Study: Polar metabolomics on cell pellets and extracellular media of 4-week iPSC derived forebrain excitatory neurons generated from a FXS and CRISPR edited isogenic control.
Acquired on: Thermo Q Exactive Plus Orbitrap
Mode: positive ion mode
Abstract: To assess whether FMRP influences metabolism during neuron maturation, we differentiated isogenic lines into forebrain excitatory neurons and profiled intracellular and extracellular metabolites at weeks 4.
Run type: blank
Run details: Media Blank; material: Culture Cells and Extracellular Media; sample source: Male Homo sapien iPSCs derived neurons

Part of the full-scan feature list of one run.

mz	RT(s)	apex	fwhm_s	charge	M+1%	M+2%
418.112	355	2.2e5	16	-	-	-
266.111	355	1.8e5	7	-	-	-
89.071	355	1.5e5	37	-	-	-
142.098	355	1.2e5	26	-	-	-
133.076	355	1.0e5	23	-	-	-
99.075	355	7.8e4	21	-	-	-
179.118	355	6.4e4	21	-	-	-
125.071	356	8.8e5	21	-	-	-
482.196	356	2.3e5	10	-	-	-
299.044	356	1.9e5	16	-	-	-
164.082	356	1.8e5	38	-	-	-
155.081	356	1.7e5	30	-	-	-
302.121	356	1.2e5	11	-	-	-
237.087	356	1.2e5	21	-	-	-
185.071	356	1.1e5	21	-	-	-
162.103	356	9.2e4	24	-	-	-
189.123	356	9.1e4	14	-	-	-
236.124	356	9.1e4	19	-	-	-
110.097	356	8.6e4	16	-	-	-
120.056	356	6.8e4	21	-	-	-
169.080	356	6.4e4	7	-	-	-
181.097	356	6.1e4	17	-	-	-
144.982	357	4.1e5	57	-	-	-
116.107	357	1.9e5	41	-	-	-
494.158	357	1.6e5	7	-	-	-
509.141	357	1.3e5	13	-	-	-
475.133	357	1.3e5	9	-	-	-
284.331	357	1.1e5	7	-	-	-
265.035	357	1.1e5	13	-	-	-
139.058	357	9.4e4	9	-	-	-
140.107	357	9.2e4	24	-	-	-
137.065	357	7.1e4	14	-	-	-
151.087	359	1.1e5	30	-	-	-
324.096	359	9.0e4	13	-	-	-
220.119	359	7.6e4	21	-	-	-
275.103	359	7.2e4	19	-	-	-
170.129	359	7.0e4	20	-	-	-
165.114	360	1.1e5	34	-	-	-
167.082	360	9.5e4	14	-	-	-
455.185	360	7.0e4	16	-	-	-
187.098	360	6.5e4	14	-	-	-
154.123	360	6.5e4	14	-	-	-
113.091	360	6.5e4	21	-	-	-
252.048	360	6.4e4	21	-	-	-
166.123	360	5.5e4	10	-	-	-
279.159	362	2.0e5	30	-	-	-
416.373	362	1.7e5	27	-	-	-
228.232	362	1.6e5	30	-	-	-
170.081	362	1.1e5	27	-	-	-
194.103	362	8.9e4	11	-	-	-
114.128	362	8.9e4	29	-	-	-
156.991	362	7.3e4	13	-	-	-
157.061	362	6.5e4	13	-	-	-
251.069	362	5.8e4	16	-	-	-
149.023	363	2.5e5	46	-	-	-
132.098	363	1.8e5	20	-	-	-
126.055	363	1.7e5	31	-	-	-
134.118	363	1.2e5	26	-	-	-
158.165	363	1.0e5	27	-	-	-
216.058	363	8.8e4	14	-	-	-
228.171	363	4.6e4	10	-	-	-
75.100	365	3.3e5	48	-	-	-
195.123	365	1.9e5	47	-	-	-
112.095	365	1.2e5	29	-	-	-
97.992	365	8.5e4	23	-	-	-
289.054	365	8.4e4	7	-	-	-
167.154	365	7.2e4	20	-	-	-
128.144	365	6.3e4	17	-	-	-
127.062	365	6.3e4	17	-	-	-
98.097	366	4.0e5	51	-	-	-
158.154	366	2.5e5	44	-	-	-
323.062	366	1.2e5	14	-	-	-
177.113	366	1.1e5	36	-	-	-
155.093	366	8.6e4	19	-	-	-
126.075	366	8.3e4	20	-	-	-
131.061	366	8.3e4	19	-	-	-
180.044	366	7.8e4	17	-	-	-
251.054	366	7.5e4	20	-	-	-
235.090	366	6.4e4	11	-	-	-
165.068	366	5.5e4	13	-	-	-
91.095	366	5.1e4	9	-	-	-
197.103	366	5.0e4	7	-	-	-
236.164	366	4.7e4	9	-	-	-
130.098	366	4.5e4	11	-	-	-
128.954	367	8.0e5	13	-	-	-
101.035	367	1.4e5	36	-	-	-
176.066	367	1.2e5	19	-	-	-
126.078	367	6.0e4	17	-	-	-
78.956	367	4.8e4	13	-	-	-
125.038	369	1.0e5	23	-	-	-
212.033	369	8.2e4	11	-	-	-
112.040	369	4.1e4	9	-	-	-
144.928	370	2.1e5	13	-	-	-
75.056	370	1.5e5	33	-	-	-
79.022	370	1.2e5	26	-	-	-
400.887	370	6.0e4	7	-	-	-
146.092	370	5.4e4	10	-	-	-
168.077	372	4.9e5	41	-	-	-
227.086	372	3.7e5	11	-	-	-
158.097	372	3.1e5	51	-	-	-
